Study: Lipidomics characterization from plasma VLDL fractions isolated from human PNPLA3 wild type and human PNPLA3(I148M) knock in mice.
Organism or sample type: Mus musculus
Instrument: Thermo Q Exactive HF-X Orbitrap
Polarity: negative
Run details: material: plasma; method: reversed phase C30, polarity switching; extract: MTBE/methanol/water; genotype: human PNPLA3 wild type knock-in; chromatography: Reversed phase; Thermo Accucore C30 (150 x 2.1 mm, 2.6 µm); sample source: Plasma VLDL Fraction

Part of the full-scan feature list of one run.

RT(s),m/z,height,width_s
1152,442.8948,5.8e4,5
1152,396.8916,1.1e5,47
1152,709.6473,9.6e4,44
1152,260.9162,6.4e4,7
1153,593.5889,1.0e5,19
1153,427.1567,7.0e4,8
1153,244.1066,6.9e4,13
1154,287.0696,1.2e5,57
1154,375.1644,7.8e4,12
1154,208.0726,7.4e4,19
1154,758.9428,7.0e4,8
1155,656.8226,1.0e5,6
1155,513.4514,8.8e4,26
1156,372.1271,8.2e4,4
1156,292.0902,8.1e4,7
1157,457.1673,7.1e4,11
1157,500.9062,5.7e4,7
1158,248.8291,1.0e5,79
1159,743.5961,8.2e4,12
1160,250.9809,1.5e5,18
1160,257.1256,8.0e4,9
1160,552.9430,6.2e4,8
1160,514.8943,8.5e4,11
1160,568.5402,8.4e4,13
1161,278.1111,1.0e5,98
1161,793.6302,1.0e5,27
1161,266.9102,9.9e4,10
1161,229.1082,6.6e4,18
1162,232.9319,1.2e5,21
1162,231.0484,9.7e4,60
1162,411.3850,9.4e4,10
1163,798.6073,1.0e5,95
1163,610.8428,9.3e4,7
1163,736.5860,7.9e4,24
1163,543.0273,7.8e4,16
1163,207.9311,7.0e4,19
1163,249.2197,6.9e4,8
1163,550.9448,6.5e4,4
1163,484.9551,6.3e4,3
1164,208.0493,7.4e4,9
1164,314.1089,6.5e4,9
1165,840.9463,1.0e5,18
1165,367.9073,9.1e4,18
1165,624.8610,6.9e4,5
1167,413.0907,9.2e4,4
1167,427.1568,9.0e4,6
1167,399.9602,7.4e4,19
1167,225.8971,7.0e4,18
1167,652.8291,6.3e4,9
1167,337.9065,7.7e4,10
1167,920.9524,7.0e4,10
1168,224.9855,1.5e5,24
1168,356.9013,8.6e4,6
1169,498.7851,1.3e5,6
1169,260.9162,6.6e4,8
1169,586.8378,6.6e4,10
1170,372.1271,1.2e5,11
1170,472.9362,6.5e4,18
1170,292.0902,6.2e4,10
1170,238.0077,5.9e4,9
1171,249.0100,1.6e5,15
1171,249.2141,9.4e4,7
1171,375.1646,7.7e4,9
1171,244.1067,6.9e4,7
1172,248.7297,1.2e5,10
1172,709.6477,1.1e5,15
1172,317.9658,6.7e4,7
1173,838.9486,1.4e5,61
1173,361.1484,7.9e4,7
1173,656.8864,7.6e4,38
1173,301.5242,6.5e4,11
1174,203.0207,9.3e4,15
1174,208.0726,6.5e4,6
1174,576.8822,6.4e4,7
1174,303.1318,5.8e4,8
1174,483.4433,9.0e4,4
1174,597.5455,8.3e4,9
1175,624.8596,6.5e4,8
1175,314.1093,6.5e4,8
1176,329.1585,1.1e5,37
1176,342.0534,1.1e5,8
1176,540.8580,9.6e4,38
1176,262.1239,9.1e4,32
1177,482.9578,9.4e4,20
1177,510.4980,9.4e4,15
1177,553.5219,8.8e4,33
1177,411.3853,8.1e4,9
1177,250.1609,7.5e4,6
1177,247.7947,6.7e4,8
1178,362.9415,9.8e4,50
1178,257.1256,8.3e4,16
1178,525.4710,8.0e4,12
1178,294.1794,7.7e4,17
1178,552.9431,5.3e4,10
1179,772.9587,1.2e5,47
1179,212.9106,6.7e4,11
1179,323.0360,6.1e4,11
1180,442.8952,6.2e4,7
1181,656.8232,8.6e4,15
1181,552.5451,8.2e4,27
1181,743.5953,6.2e4,6
1181,212.9876,5.6e4,6
1181,202.9179,1.0e5,44
1181,439.8891,6.3e4,23
1181,737.5839,6.2e4,7
1181,229.9376,5.6e4,19
1182,695.6563,8.2e4,11
1183,652.8282,9.0e4,7
1183,793.6298,7.5e4,16
1183,466.9446,6.0e4,13
1184,317.9657,7.2e4,11
1185,249.0234,1.3e5,17
1186,396.8916,8.2e4,31
1187,538.9266,9.5e4,69
1188,358.0862,1.1e5,90
1188,300.9760,8.7e4,25
1188,624.8594,7.7e4,11
1188,247.7943,7.5e4,18
1188,411.3852,1.0e5,18
1189,203.0205,9.2e4,21
1189,276.1038,6.7e4,6
1189,581.5536,6.5e4,11
1190,567.5367,1.8e5,48
1190,224.9884,1.3e5,27
1191,840.9461,8.7e4,20
1191,428.1016,7.0e4,12
1192,457.3889,9.3e4,15
1192,236.1056,8.1e4,16
1192,225.8970,7.2e4,6
1193,719.5876,1.0e5,24
1193,315.0819,8.7e4,20
1193,241.0946,7.5e4,20
1193,467.9486,6.6e4,3
1194,525.4711,8.0e4,9
1195,286.1162,7.4e4,11
1195,244.1067,7.1e4,10
1195,400.1091,6.7e4,11
1196,375.1641,8.0e4,21
1196,472.9359,7.5e4,11
1198,250.1609,8.7e4,22
1198,852.9656,7.3e4,13
1198,468.4509,6.8e4,9
1198,510.4977,6.0e4,11
1199,372.1269,8.3e4,9
1200,273.1206,9.4e4,39
1200,457.1671,8.4e4,11
1201,294.1794,7.7e4,12
1201,208.0494,5.7e4,11
1202,384.0836,8.0e4,15
1203,230.0414,8.8e4,145
1203,514.8938,8.0e4,28
1203,315.1035,7.7e4,6
1203,362.9413,5.3e4,5
1203,553.5220,8.6e4,9
1203,656.8870,6.9e4,9
1204,253.0892,8.2e4,12
1204,566.5601,7.4e4,29
1204,581.5539,6.8e4,6
1205,597.5460,9.8e4,12
1205,508.8943,7.1e4,9
1206,227.0282,1.2e5,10
1206,421.9422,5.8e4,7
1207,525.4709,8.5e4,26
1208,278.1110,1.1e5,67
1208,225.8970,1.0e5,39
1208,439.8888,6.8e4,5
1209,384.9488,1.5e5,86
1209,264.9344,1.1e5,39
1209,793.6299,1.1e5,24
1209,245.9890,8.2e4,20
1209,208.0725,7.3e4,14
1210,244.1067,9.3e4,78
1210,257.1256,8.5e4,13
1210,625.5776,7.5e4,12
1210,456.8981,7.4e4,4
1210,814.6019,1.4e5,117
1210,756.9457,9.5e4,23
1212,248.7296,1.7e5,33
1212,524.5135,1.1e5,95
1212,276.1037,9.2e4,13
1212,566.5603,9.2e4,10
1212,624.6026,7.9e4,13
1212,213.0991,6.6e4,7
1212,266.0755,5.9e4,11
1213,597.5462,7.3e4,3
1213,301.5254,6.1e4,21
1214,249.2141,1.1e5,40
1214,496.4819,6.4e4,7
1214,239.1291,5.9e4,5
1215,466.9450,9.0e4,10
1215,736.5862,8.6e4,32
1215,300.9760,6.8e4,6
1215,514.8937,6.7e4,11
1215,300.1318,5.4e4,6
1216,386.1300,8.3e4,22
1216,219.0983,5.9e4,15
1217,248.9494,2.0e5,13
1217,595.5683,1.6e5,71
1217,249.0231,1.2e5,32
1217,247.0941,8.4e4,15
1217,241.0947,1.0e5,40
1217,514.9215,9.5e4,33
1217,568.5401,9.0e4,10
1217,538.5294,9.0e4,10
1217,236.1056,8.5e4,23
1217,492.8563,8.0e4,15
1217,751.7182,7.8e4,25
1218,247.7940,7.0e4,16
1218,341.1582,5.7e4,9
1219,375.1641,8.6e4,10
1220,372.1269,9.3e4,13
1220,510.4977,8.0e4,14
1220,506.8721,7.5e4,7
1221,212.9108,2.1e5,6
1221,285.9677,8.9e4,15
1221,235.9192,6.0e4,5
1222,584.8412,6.9e4,8
1224,266.9103,1.1e5,41
1224,737.5808,6.9e4,19
1224,294.1794,1.0e5,16
1224,203.0206,6.5e4,19
1225,344.0909,1.0e5,20
1225,371.1687,8.6e4,19
1225,331.1130,7.8e4,27
1225,276.1038,6.9e4,7
1226,200.9191,1.3e5,22
1226,532.9311,7.6e4,6
1226,468.4513,7.1e4,10
1226,213.0990,5.7e4,6
1227,348.8700,1.2e5,14
1227,262.9896,9.7e4,43
1227,221.1542,7.6e4,11
1227,365.1350,6.5e4,6
1227,346.9975,6.2e4,11
1228,249.1180,9.6e4,121
1228,399.1506,8.3e4,9
1228,345.9829,8.2e4,8
1228,594.5917,8.0e4,19
1228,426.9512,7.9e4,18
1228,550.9455,7.4e4,6
1228,229.9159,5.4e4,5
1228,237.0874,5.1e4,6
1229,224.9873,1.5e5,24
1229,246.9775,8.5e4,5
1229,239.1295,7.3e4,6
1229,460.8921,7.1e4,6
1229,238.0078,5.7e4,15
1230,995.8809,1.2e5,4
1230,249.2137,1.1e5,18
1230,743.5960,1.1e5,36
1230,852.9649,1.0e5,19
1230,508.8940,9.7e4,20
1230,426.9852,8.6e4,31
1230,585.5354,6.1e4,8
1231,538.5296,1.1e5,25
1231,467.9483,1.0e5,25
1231,486.9523,1.0e5,5
1231,384.0836,8.5e4,23
1231,719.5864,8.1e4,17
1231,269.1401,7.2e4,13
1231,485.1625,6.8e4,11
1232,386.1301,1.1e5,17
1232,514.8938,1.0e5,29
1232,456.8981,7.3e4,18
1232,508.8694,7.0e4,5
1232,625.5773,1.0e5,29
1232,653.6090,6.4e4,9
1234,498.7860,1.3e5,7
1234,352.8544,1.2e5,6
1234,798.6074,1.1e5,53
1234,212.9107,9.6e4,12
1234,372.1267,9.1e4,26
1234,285.9092,7.7e4,10
1234,257.1255,7.3e4,18
1234,553.5024,7.2e4,10
1234,402.8853,6.4e4,6
1235,229.9159,6.4e4,7
1235,205.0520,5.8e4,6
1236,574.8845,1.0e5,11
1236,570.5173,7.0e4,9
1237,329.1585,1.2e5,143
1237,840.9461,7.3e4,5
1238,622.8619,1.0e5,15
1239,536.9294,9.5e4,23
1239,538.9263,8.3e4,13
1240,345.9827,6.3e4,11
1240,542.8552,1.2e5,9
1240,529.4726,1.1e5,8
1240,793.6304,8.9e4,33
1240,245.9891,7.9e4,11
1240,286.1163,7.4e4,8
1240,231.0487,6.8e4,25
1241,719.5874,1.2e5,5
1241,397.3689,9.3e4,39
1241,679.6625,8.8e4,10
1241,702.5885,8.1e4,11
1241,426.9512,7.2e4,9
1242,249.0231,1.4e5,17
1242,285.9675,1.0e5,21
1242,457.1671,8.6e4,10
1242,715.6139,7.0e4,17
1243,248.9367,1.5e5,15
1243,396.8912,7.1e4,5
1243,341.1586,5.0e4,4
1244,232.9319,1.1e5,24
1244,426.9852,9.9e4,10
1244,566.5606,8.8e4,34
1244,598.5490,7.9e4,8
1245,375.1643,8.8e4,41
1245,203.0205,6.7e4,6
1246,255.1098,8.6e4,40
1246,510.8826,8.5e4,19
1246,257.1256,8.2e4,17
1246,331.1130,8.1e4,8
1246,584.8411,8.0e4,15
1246,208.0494,6.3e4,19
1246,485.1622,6.2e4,11
1246,507.8760,5.6e4,10
1246,579.5730,2.0e5,46
1246,247.0941,7.9e4,17
1246,480.9601,7.8e4,13
1246,304.1267,7.6e4,10
1246,239.1294,7.1e4,12
1246,460.8922,7.0e4,10
1246,536.8853,6.5e4,10
1247,470.9393,2.1e5,23
1247,494.8532,8.9e4,8
1247,279.0097,8.1e4,13
1247,280.9309,7.0e4,9
1248,314.1090,1.3e5,60
1248,362.8761,1.1e5,17
1248,653.6090,1.0e5,18
1248,253.0891,8.9e4,33
1248,230.0415,8.1e4,56
1248,486.4232,7.6e4,9
1248,312.9192,7.3e4,6
1248,201.1130,6.0e4,13
1249,690.9558,2.0e5,32
1249,522.9113,1.2e5,15
1249,466.9449,1.1e5,23
1249,221.1542,1.1e5,17
1249,294.1794,1.1e5,25
1249,613.5659,7.8e4,12
1249,570.5171,7.6e4,25
1249,490.8586,6.9e4,5
1250,482.9579,1.9e5,16
1250,342.0534,1.3e5,24
1250,514.4548,1.2e5,16
1250,248.8280,1.1e5,62
1250,798.6079,1.0e5,14
1250,202.9179,9.7e4,47
1250,596.5714,9.2e4,16
1250,258.1213,8.7e4,10
1250,568.8916,7.9e4,22
1250,835.8122,7.5e4,3
1250,238.0079,7.2e4,8
1250,213.0991,6.2e4,4
1250,301.0768,5.3e4,10
1251,352.8544,1.3e5,8
1251,396.8915,1.2e5,9
1251,439.8894,7.9e4,15
1251,737.5816,6.9e4,10
1252,224.9863,1.6e5,21
1252,854.9619,1.1e5,10
1252,427.1566,9.6e4,35
1253,472.9362,1.3e5,41
1253,578.8698,1.0e5,17
1253,266.9107,9.1e4,8
1253,486.9525,7.8e4,10
1253,356.9807,6.2e4,10
1253,249.1172,8.9e4,13
1253,249.1498,8.2e4,16
1253,468.4510,7.6e4,15
1254,609.5853,6.9e4,16
1255,348.8699,1.0e5,10
1256,709.6464,1.7e5,29
1256,262.9896,9.9e4,23
1256,542.8556,9.5e4,18
1256,594.5919,7.4e4,13
1257,622.8622,8.6e4,11
1257,574.8851,8.2e4,12
1257,663.6672,7.8e4,16
1258,399.1498,8.6e4,23
1259,719.5871,1.0e5,17
1259,426.9512,8.9e4,20
1259,402.9852,8.4e4,9
1259,345.9830,8.3e4,17
1259,315.1428,6.6e4,12
1259,393.1302,6.1e4,6
1259,490.8581,5.9e4,7
1260,472.9120,7.1e4,16
1260,584.9064,9.1e4,11
1261,586.9036,1.1e5,11
1261,580.5764,9.0e4,18
1261,229.9373,8.9e4,9
1261,707.6927,8.0e4,8
1261,460.8919,5.1e4,13
1262,835.8134,8.7e4,9
1262,269.1401,8.1e4,10
1262,247.0941,7.8e4,10
